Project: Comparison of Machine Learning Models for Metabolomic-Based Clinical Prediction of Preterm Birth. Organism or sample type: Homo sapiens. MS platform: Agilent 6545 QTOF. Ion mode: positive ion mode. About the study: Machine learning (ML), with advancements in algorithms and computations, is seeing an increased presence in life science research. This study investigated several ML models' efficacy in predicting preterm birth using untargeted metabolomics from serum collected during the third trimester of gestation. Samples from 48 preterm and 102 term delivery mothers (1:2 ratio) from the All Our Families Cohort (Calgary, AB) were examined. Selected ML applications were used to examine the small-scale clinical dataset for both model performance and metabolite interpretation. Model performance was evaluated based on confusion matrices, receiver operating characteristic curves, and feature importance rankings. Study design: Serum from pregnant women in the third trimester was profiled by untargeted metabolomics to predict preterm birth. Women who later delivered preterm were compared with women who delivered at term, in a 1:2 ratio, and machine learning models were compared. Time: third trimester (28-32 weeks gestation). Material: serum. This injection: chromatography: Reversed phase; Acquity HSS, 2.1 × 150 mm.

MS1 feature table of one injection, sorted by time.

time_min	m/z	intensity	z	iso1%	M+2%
6.76	340.210	1.2e3	-	-	-
6.77	208.133	1.5e3	-	-	-
6.77	382.224	2.5e3	1	12	-
6.77	741.458	1.2e3	1	34	-
6.78	227.126	8.8e2	-	-	-
6.78	579.333	6.6e2	-	-	-
6.78	329.192	1.5e3	-	-	-
6.79	237.145	3.6e3	-	-	-
6.79	261.109	2.1e3	-	-	-
6.79	419.260	1.2e3	1	23	-
6.79	404.738	9.9e2	-	-	-
6.79	237.109	5.0e3	1	12	-
6.79	334.236	1.6e3	-	-	-
6.79	158.153	9.5e2	-	-	-
6.81	404.237	2.4e3	-	-	-
6.81	382.725	9.6e2	-	-	-
6.81	112.059	6.9e2	-	-	-
6.81	267.120	3.0e3	1	14	-
6.81	426.250	2.0e3	2	48	-
6.81	183.101	1.8e3	-	-	-
6.81	423.197	1.7e3	1	22	-
6.82	178.122	7.2e2	-	-	-
6.82	200.104	6.4e2	-	-	-
6.82	345.187	1.2e3	-	-	-
6.83	249.145	2.0e3	1	17	-
6.83	231.099	1.6e3	-	-	-
6.83	126.549	1.2e3	-	-	-
6.83	217.081	1.2e3	-	-	-
6.83	323.181	9.8e2	-	-	-
6.83	210.146	8.3e2	-	-	-
6.83	277.103	2.5e3	1	14	-
6.83	448.263	1.8e3	1	16	-
6.83	339.176	9.7e2	-	-	-
6.84	425.212	7.1e2	-	-	-
6.84	292.189	1.6e3	1	23	-
6.84	211.596	1.1e3	-	-	-
6.84	155.107	7.9e2	-	-	-
6.84	213.111	7.1e2	-	-	-
6.84	463.285	6.8e2	-	-	-
6.84	235.094	6.4e2	-	-	-
6.85	271.189	6.7e2	-	-	-
6.86	219.174	1.0e3	-	-	-
6.86	177.089	9.4e2	-	-	-
6.86	407.204	7.5e2	-	-	-
6.87	470.276	1.7e3	2	46	-
6.87	373.218	8.2e2	-	-	-
6.88	448.764	8.2e2	-	-	-
6.88	277.140	2.0e3	-	-	-
6.88	205.119	9.6e2	-	-	-
6.89	263.161	1.7e3	-	-	-
6.89	264.157	1.6e3	-	-	-
6.89	389.213	1.4e3	-	-	-
6.89	369.141	1.2e3	-	-	-
6.89	315.176	8.3e2	-	-	-
6.90	337.124	2.9e3	1	14	-
6.90	492.289	1.3e3	2	47	-
6.90	514.302	8.8e2	-	-	-
6.91	473.234	6.1e2	-	-	-
6.92	301.198	1.8e3	-	-	-
6.92	295.069	6.3e2	-	-	-
6.92	132.549	2.0e3	-	-	-
6.92	238.146	1.6e3	-	-	-
6.92	230.175	1.2e3	-	-	-
6.92	142.056	1.2e3	-	-	-
6.92	302.044	8.1e2	-	-	-
6.92	202.119	7.8e2	-	-	-
6.92	355.171	7.1e2	-	-	-
6.92	411.226	6.5e2	-	-	-
6.93	195.137	2.4e3	-	-	-
6.93	125.096	2.1e3	-	-	-
6.93	203.127	1.4e3	-	-	-
6.93	326.051	7.6e2	-	-	-
6.93	449.211	4.1e3	1	18	-
6.93	222.101	3.2e3	2	23	-
6.93	443.193	1.9e3	1	19	-
6.93	271.151	1.3e3	-	-	-
6.93	153.090	1.1e3	-	-	-
6.93	298.072	7.7e2	-	-	-
6.93	536.315	6.5e2	2	48	-
6.94	157.122	1.8e3	-	-	-
6.94	135.080	1.4e3	-	-	-
6.94	282.101	1.4e3	-	-	-
6.94	107.085	9.4e2	-	-	-
6.94	433.240	9.2e2	-	-	-
6.94	112.036	9.2e2	-	-	-
6.94	287.080	8.0e2	-	-	-
6.94	288.154	6.6e2	-	-	-
6.94	209.117	3.2e3	1	12	-
6.94	212.019	1.4e3	-	-	-
6.94	198.185	9.9e2	-	-	-
6.94	439.192	6.1e2	-	-	-
6.95	223.094	2.5e3	-	-	-
6.95	241.119	3.4e3	1	14	-
6.96	251.161	2.2e3	1	22	-
6.97	423.197	1.9e3	1	22	-
6.97	217.046	1.3e3	-	-	-
6.97	158.153	1.2e3	-	-	-
6.98	163.038	1.6e3	-	-	-
6.98	355.208	6.0e2	-	-	-
6.98	242.284	2.8e3	1	15	-
6.98	279.038	2.5e3	1	12	-
6.98	279.119	1.0e3	-	-	-
6.99	193.120	3.6e3	1	15	-
7.00	316.247	6.9e2	-	-	-
7.00	337.161	2.9e3	1	19	-
7.01	265.104	4.6e3	1	12	-
7.01	324.213	1.6e3	-	-	-
7.02	169.086	1.3e3	-	-	-
7.02	259.130	7.0e2	-	-	-
7.02	121.101	7.2e2	-	-	-
7.03	209.151	7.3e2	-	-	-
7.03	237.109	3.8e3	1	11	-
7.03	295.114	2.0e3	-	-	-
7.04	128.951	1.1e3	-	-	-
7.04	123.117	6.0e2	-	-	-
7.04	186.149	1.2e3	-	-	-
7.04	173.165	9.4e2	-	-	-
7.05	483.254	1.2e3	1	27	-
7.06	337.197	7.6e2	-	-	-
7.07	233.114	4.1e3	1	12	-
7.07	265.140	1.5e3	-	-	-
7.07	447.291	7.4e2	-	-	-
7.08	535.343	1.4e3	-	-	-
7.08	491.317	6.9e2	-	-	-
7.08	292.151	2.5e3	-	-	-
7.08	579.369	1.9e3	-	-	-
7.08	119.086	8.1e2	-	-	-
7.08	151.075	7.0e2	-	-	-
7.08	292.189	6.5e2	-	-	-
7.09	421.181	2.2e3	1	21	-
7.09	133.064	1.1e3	-	-	-
7.09	221.114	2.1e3	1	17	-
7.09	189.022	1.2e3	-	-	-
7.09	230.048	1.2e3	-	-	-
7.09	223.130	9.4e2	-	-	-
7.09	235.027	8.7e2	-	-	-
7.10	291.119	2.5e3	-	-	-
7.10	253.104	3.5e3	-	-	-
7.10	623.396	2.7e3	1	26	-
7.10	274.237	1.2e3	-	-	-
7.10	219.098	6.4e2	-	-	-
7.11	315.177	4.6e3	1	13	-
7.11	667.422	2.7e3	1	26	-
7.13	367.218	1.7e3	2	32	-
7.13	247.129	8.8e2	-	-	-
7.13	407.202	8.1e2	-	-	-
7.13	711.448	1.7e3	-	-	-
7.13	327.176	1.1e3	-	-	-
7.13	755.474	1.1e3	1	44	-
7.14	389.232	2.8e3	-	-	-
7.14	153.127	8.4e2	-	-	-
7.15	341.192	4.5e3	1	15	-
7.15	799.500	6.8e2	-	-	-
7.16	309.129	8.9e2	-	-	-
7.16	411.244	3.0e3	2	36	-
7.16	389.733	9.2e2	2	38	-
7.17	163.075	3.1e3	1	14	-
7.17	433.258	2.7e3	2	44	-
7.17	205.119	1.5e3	-	-	-
7.17	145.065	1.2e3	-	-	-
7.17	295.069	9.3e2	-	-	-
7.17	142.041	7.9e2	-	-	-
7.17	117.069	7.4e2	-	-	-
7.18	209.114	2.5e3	1	14	-
7.18	455.270	2.5e3	2	42	-
7.18	537.301	9.8e2	-	-	-
7.18	238.104	7.0e2	-	-	-
7.18	398.108	6.6e2	-	-	-
7.19	227.059	3.2e3	-	-	-
7.19	320.182	2.6e3	-	-	-
7.19	381.187	1.4e3	-	-	-
7.19	376.126	1.1e3	-	-	-
7.19	329.103	1.0e3	-	-	-
7.19	286.958	7.2e2	-	-	-
7.19	404.125	7.0e2	-	-	-
7.19	169.594	6.8e2	-	-	-
7.19	284.960	6.4e2	-	-	-
7.19	369.122	6.3e2	-	-	-
7.19	587.309	4.9e3	1	27	-
7.19	359.136	2.4e3	1	24	-
7.19	477.284	2.1e3	-	-	-
7.19	158.153	1.9e3	-	-	-
7.19	239.163	1.9e3	-	-	-
7.19	171.102	1.7e3	-	-	-
7.19	328.095	1.5e3	-	-	-
7.19	221.153	8.0e2	-	-	-
7.19	292.211	7.8e2	-	-	-
7.19	615.307	7.7e2	-	-	-
7.19	203.094	7.7e2	-	-	-
7.19	602.272	7.0e2	-	-	-
7.20	301.198	3.3e3	1	15	-
7.20	382.143	2.4e3	-	-	-
7.20	499.297	1.7e3	2	58	-
7.20	125.096	1.3e3	-	-	-
7.20	185.569	8.5e2	-	-	-
7.20	609.289	7.7e2	-	-	-
7.20	393.187	6.6e2	-	-	-
7.21	477.785	1.1e3	2	31	-
7.21	321.166	9.9e2	-	-	-
7.21	373.218	9.7e2	-	-	-
